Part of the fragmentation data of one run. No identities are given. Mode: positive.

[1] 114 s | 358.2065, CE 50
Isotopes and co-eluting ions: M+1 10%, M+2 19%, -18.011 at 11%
94.427 100
128.459 99
118.900 95

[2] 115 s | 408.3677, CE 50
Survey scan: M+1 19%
68.999 100
220.970 94
137.103 94
52.026 85

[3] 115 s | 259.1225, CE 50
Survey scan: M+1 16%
167.073 100
58.204 32
238.630 31
158.568 29
71.132 28
173.171 28
203.843 28
85.417 27
239.422 27

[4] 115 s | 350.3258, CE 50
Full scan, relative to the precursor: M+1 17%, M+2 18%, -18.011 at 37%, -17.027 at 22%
97.416 100
52.534 99
78.176 98
163.484 96
297.571 95
57.584 91
168.063 86
104.836 85
56.369 84

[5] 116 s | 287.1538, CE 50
177.068 100
180.081 98
97.004 42
181.088 36
94.914 24

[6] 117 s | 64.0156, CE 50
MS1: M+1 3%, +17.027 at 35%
41.684 100
53.231 92

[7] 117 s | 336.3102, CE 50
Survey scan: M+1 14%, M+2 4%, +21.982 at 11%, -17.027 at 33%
64.263 100
65.717 99
208.087 99

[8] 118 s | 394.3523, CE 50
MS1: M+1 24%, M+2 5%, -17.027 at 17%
394.349 100
323.258 84
134.096 72
63.035 70
145.928 68
134.159 61
312.212 61
108.049 59
266.725 59
306.924 57

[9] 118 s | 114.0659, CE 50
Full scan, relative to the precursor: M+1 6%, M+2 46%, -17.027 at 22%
114.066 100
44.049 90
71.001 20
44.904 18
76.907 17

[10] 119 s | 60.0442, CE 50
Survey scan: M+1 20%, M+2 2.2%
60.044 100
43.018 31
42.034 1

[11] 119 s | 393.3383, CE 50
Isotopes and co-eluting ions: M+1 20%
322.252 100
270.241 20
143.964 19
126.183 18
58.755 18
54.369 15

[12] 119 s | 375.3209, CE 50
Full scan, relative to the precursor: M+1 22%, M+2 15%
68.007 100
115.158 89
59.526 85
193.179 84
128.396 82
72.094 79

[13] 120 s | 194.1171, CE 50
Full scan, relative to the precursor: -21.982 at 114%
135.044 100
194.118 57
49.523 19
107.050 17
46.390 16
55.779 15

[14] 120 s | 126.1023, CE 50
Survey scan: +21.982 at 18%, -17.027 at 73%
72.421 100
121.169 89

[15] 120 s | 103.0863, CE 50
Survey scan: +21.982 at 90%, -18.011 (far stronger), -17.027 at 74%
59.211 100
52.351 98
57.817 97
83.452 93

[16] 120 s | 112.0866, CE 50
84.633 100
92.766 96
94.710 89

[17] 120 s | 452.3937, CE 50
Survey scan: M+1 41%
189.670 100
110.179 87
60.541 84
55.458 76
149.945 76
70.985 70

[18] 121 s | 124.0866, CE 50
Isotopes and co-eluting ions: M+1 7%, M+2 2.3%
42.034 100
124.087 65

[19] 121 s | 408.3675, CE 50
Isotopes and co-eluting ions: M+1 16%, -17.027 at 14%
130.542 100
57.320 96
193.424 92
61.991 91
112.959 84

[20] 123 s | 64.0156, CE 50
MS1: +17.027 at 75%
62.181 100

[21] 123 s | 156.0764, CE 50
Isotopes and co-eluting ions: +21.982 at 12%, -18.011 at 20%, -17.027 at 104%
94.550 100
95.961 86
99.607 83
143.943 76
41.196 74
92.211 72

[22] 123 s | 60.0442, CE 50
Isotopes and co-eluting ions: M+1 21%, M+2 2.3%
60.044 100
43.018 30
42.034 1

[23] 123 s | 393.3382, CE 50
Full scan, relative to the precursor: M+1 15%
323.255 100
89.060 92
150.186 81
377.692 70

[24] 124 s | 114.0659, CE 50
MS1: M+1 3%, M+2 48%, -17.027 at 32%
114.066 100
44.049 78

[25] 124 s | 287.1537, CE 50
180.081 100
177.067 57
97.005 46
99.080 21

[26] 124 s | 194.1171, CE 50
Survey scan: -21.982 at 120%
135.044 100
194.118 41
107.049 36
58.065 23
84.992 15

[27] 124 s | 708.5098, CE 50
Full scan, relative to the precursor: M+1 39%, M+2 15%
495.264 100
551.327 59
383.141 52
439.205 49
327.076 44
109.876 28
224.098 23

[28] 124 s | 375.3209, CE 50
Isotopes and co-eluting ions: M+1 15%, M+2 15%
66.206 100
104.988 95
156.243 90
60.013 86
103.444 81

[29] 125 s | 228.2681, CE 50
228.270 100
81.070 52
109.101 46
55.054 40
218.852 40
214.983 38

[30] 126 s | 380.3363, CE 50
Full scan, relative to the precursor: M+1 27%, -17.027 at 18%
56.783 100
161.185 94
60.364 93
194.981 86
77.629 82

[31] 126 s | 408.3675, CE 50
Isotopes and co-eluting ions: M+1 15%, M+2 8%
404.268 100
82.306 93
175.326 86
70.176 81

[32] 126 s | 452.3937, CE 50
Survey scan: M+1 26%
89.060 100
73.979 85
277.477 79
50.933 78
62.583 78
192.254 68
103.252 67

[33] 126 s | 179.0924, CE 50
137.430 100
94.320 97
90.879 95
115.264 95
45.829 92
127.448 87
140.800 84
144.402 77
54.248 75

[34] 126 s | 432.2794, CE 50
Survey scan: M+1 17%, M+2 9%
89.397 100
82.286 87
168.635 80

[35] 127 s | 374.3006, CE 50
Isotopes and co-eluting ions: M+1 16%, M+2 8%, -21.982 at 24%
85.996 100
190.025 94
168.066 89
72.091 85

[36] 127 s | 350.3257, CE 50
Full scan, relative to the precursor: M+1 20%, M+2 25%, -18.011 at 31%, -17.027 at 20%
247.600 100
69.256 81
187.354 81
116.561 76
132.966 73
55.360 66
81.443 64

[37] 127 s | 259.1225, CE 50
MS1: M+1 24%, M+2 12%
167.073 100
239.575 31
52.678 29
111.182 27
85.962 25
94.014 25

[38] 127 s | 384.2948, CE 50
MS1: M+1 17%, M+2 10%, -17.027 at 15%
234.456 100
53.725 94
148.365 91
63.081 86
70.232 85

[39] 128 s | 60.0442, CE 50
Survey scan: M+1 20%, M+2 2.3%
60.044 100
43.018 31
42.034 1

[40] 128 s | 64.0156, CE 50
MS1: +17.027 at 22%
52.180 100

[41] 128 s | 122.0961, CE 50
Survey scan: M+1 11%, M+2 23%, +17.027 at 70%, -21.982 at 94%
122.096 100
102.424 6

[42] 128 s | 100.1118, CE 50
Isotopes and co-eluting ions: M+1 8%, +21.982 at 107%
100.112 100
75.371 30

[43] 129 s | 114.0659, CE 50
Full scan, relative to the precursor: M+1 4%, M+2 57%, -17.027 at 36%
114.066 100
44.049 53
98.062 21
75.894 19
41.020 18

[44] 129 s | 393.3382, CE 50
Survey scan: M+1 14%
322.253 100
251.167 23
236.768 15
333.090 14

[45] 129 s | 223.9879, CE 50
95.058 100
79.880 99
59.222 89
105.824 88

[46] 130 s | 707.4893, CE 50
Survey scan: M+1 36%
327.078 100
551.328 87
439.205 68
383.140 64
495.263 64
698.766 51
430.524 43
545.430 40
318.344 39
131.853 39
390.940 37
565.453 36
467.566 36

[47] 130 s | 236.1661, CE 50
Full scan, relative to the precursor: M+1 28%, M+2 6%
154.705 100
58.855 97
153.247 88
50.383 87
231.817 87
79.279 83

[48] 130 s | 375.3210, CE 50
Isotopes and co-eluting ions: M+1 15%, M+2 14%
85.988 100
80.442 96
153.703 95
108.689 90
155.764 88
84.325 87
139.244 85
54.511 82

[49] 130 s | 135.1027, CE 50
74.079 100
135.103 29
89.076 16
94.441 15
65.846 15
65.833 14
83.676 14
116.279 13

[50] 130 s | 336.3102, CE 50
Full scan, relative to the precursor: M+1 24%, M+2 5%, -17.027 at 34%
65.475 100
116.557 94
59.459 94

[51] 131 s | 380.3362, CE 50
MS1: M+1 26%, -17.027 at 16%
148.056 100
70.910 99
114.039 95
97.910 94

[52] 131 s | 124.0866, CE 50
124.087 100
59.143 81
69.845 79
41.338 72
42.006 67
111.534 66

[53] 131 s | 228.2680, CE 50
228.270 100
95.085 59
60.080 52
58.028 36
93.866 35

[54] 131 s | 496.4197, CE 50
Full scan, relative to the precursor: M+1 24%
133.238 100
137.189 94
64.990 88
55.497 86
56.707 85
123.278 84
187.408 84

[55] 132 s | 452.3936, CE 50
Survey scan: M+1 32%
89.060 100
168.505 89
303.950 83
75.454 76
279.089 72
245.502 71
107.171 67
82.139 65

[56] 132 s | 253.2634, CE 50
253.263 100
68.149 15

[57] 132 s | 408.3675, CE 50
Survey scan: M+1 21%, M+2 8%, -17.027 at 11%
92.342 100
79.110 99
221.500 93
84.036 89
129.995 84
51.721 81
67.441 80
165.624 78

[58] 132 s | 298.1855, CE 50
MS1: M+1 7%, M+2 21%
123.001 100
112.957 97
172.007 97
50.970 95
275.182 93
283.856 92
87.906 88

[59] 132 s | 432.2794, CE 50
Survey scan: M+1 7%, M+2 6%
89.060 100
128.357 92
58.111 90
75.979 88
122.320 83
164.319 73

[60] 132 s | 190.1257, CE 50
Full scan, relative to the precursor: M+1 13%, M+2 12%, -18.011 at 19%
51.803 100
182.575 96
190.125 90
92.442 86
171.791 82

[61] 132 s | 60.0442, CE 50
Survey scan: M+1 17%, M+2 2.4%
60.044 100
43.018 31
42.034 1

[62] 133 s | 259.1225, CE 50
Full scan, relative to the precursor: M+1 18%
167.073 100
204.513 49
85.333 45
58.732 42

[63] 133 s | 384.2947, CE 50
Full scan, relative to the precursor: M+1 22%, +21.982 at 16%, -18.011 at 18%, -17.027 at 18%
72.992 100
70.467 86
164.596 84
76.827 81
203.247 81
71.226 77

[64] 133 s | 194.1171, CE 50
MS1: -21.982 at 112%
135.044 100
194.118 60
107.049 42
58.065 39

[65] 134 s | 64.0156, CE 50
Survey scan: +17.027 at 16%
48.063 100
49.705 93
44.143 86
51.507 85
40.240 84
43.674 83

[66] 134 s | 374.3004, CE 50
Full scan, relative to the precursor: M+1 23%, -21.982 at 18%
206.474 100
63.031 95
106.716 89
163.072 88
56.717 85
139.173 81

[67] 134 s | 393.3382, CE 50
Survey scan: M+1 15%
322.252 100
251.167 26
94.092 19
197.762 17
196.813 16

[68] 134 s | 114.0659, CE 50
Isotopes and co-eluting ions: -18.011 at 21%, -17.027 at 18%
114.066 100
44.049 88
84.038 20
61.991 20

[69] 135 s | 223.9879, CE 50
193.437 100
53.526 99
156.781 94
155.975 89
113.335 86
146.128 85
61.487 83
111.202 82
74.427 80

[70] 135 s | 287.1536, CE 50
180.080 100
177.068 80
97.005 40
181.090 23
81.070 21
94.124 18

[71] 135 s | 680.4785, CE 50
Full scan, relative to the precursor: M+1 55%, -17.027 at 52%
305.730 100
93.962 82
463.318 78
162.818 76
210.811 76
117.911 75

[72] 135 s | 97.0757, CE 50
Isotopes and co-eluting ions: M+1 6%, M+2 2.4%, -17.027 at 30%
97.076 100
97.040 12

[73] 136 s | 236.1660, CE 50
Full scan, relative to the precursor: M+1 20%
98.096 100
200.145 62
59.049 60
182.135 49
142.103 46

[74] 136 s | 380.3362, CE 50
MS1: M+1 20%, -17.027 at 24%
51.994 100
154.691 87
60.535 79
352.181 78
97.770 77
205.319 72

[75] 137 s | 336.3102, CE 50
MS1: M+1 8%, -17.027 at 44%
50.174 100
150.312 86
113.131 82
71.933 79
254.493 76

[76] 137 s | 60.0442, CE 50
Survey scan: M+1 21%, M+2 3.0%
60.044 100
43.018 31
42.034 1

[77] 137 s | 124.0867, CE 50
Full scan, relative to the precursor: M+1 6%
124.039 100
124.076 54
124.058 50
124.087 42

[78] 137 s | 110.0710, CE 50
110.072 100
42.034 54
46.412 18

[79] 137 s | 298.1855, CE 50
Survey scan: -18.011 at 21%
62.351 100
87.861 88
94.608 84
72.574 83
57.457 82
80.613 78
93.567 76

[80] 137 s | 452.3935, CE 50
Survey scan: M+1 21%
184.035 100
84.895 89
292.169 89
342.669 82
298.963 80
60.070 80

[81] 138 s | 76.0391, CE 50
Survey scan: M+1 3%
76.039 100
59.065 45

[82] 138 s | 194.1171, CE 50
135.044 100
194.117 70
176.154 36
58.065 34

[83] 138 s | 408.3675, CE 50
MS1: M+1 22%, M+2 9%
262.926 100
82.804 99
61.538 98
123.426 97
54.058 88
58.014 87
228.424 84
55.351 83
118.534 82

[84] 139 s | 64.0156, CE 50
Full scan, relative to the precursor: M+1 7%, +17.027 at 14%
58.494 100
52.641 100
52.728 96
47.485 92
49.858 92
45.034 91
41.685 89
48.906 89
45.847 88
57.963 87
59.616 86
44.186 85
56.619 85
56.262 84

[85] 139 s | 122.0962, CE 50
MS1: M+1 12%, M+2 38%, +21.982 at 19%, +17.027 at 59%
122.096 100
65.023 8

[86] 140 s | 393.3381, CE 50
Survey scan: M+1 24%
322.254 100
251.170 27
117.077 18

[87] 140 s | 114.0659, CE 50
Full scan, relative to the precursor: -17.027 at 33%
114.066 100
44.049 96

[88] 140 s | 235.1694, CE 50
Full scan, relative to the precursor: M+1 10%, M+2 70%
199.150 100
78.690 87
146.672 86
60.099 84
50.590 82
125.843 81

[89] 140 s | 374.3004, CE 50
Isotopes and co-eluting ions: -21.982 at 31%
198.567 100
187.026 86
197.728 80

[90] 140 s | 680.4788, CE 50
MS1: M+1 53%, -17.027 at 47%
301.221 100
180.325 99
87.774 94
136.154 90
132.108 87

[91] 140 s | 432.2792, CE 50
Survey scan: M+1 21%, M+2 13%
217.029 100
67.832 91
121.700 86
185.022 70

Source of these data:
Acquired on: Thermo Orbitrap Exploris 240
Run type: blank
Data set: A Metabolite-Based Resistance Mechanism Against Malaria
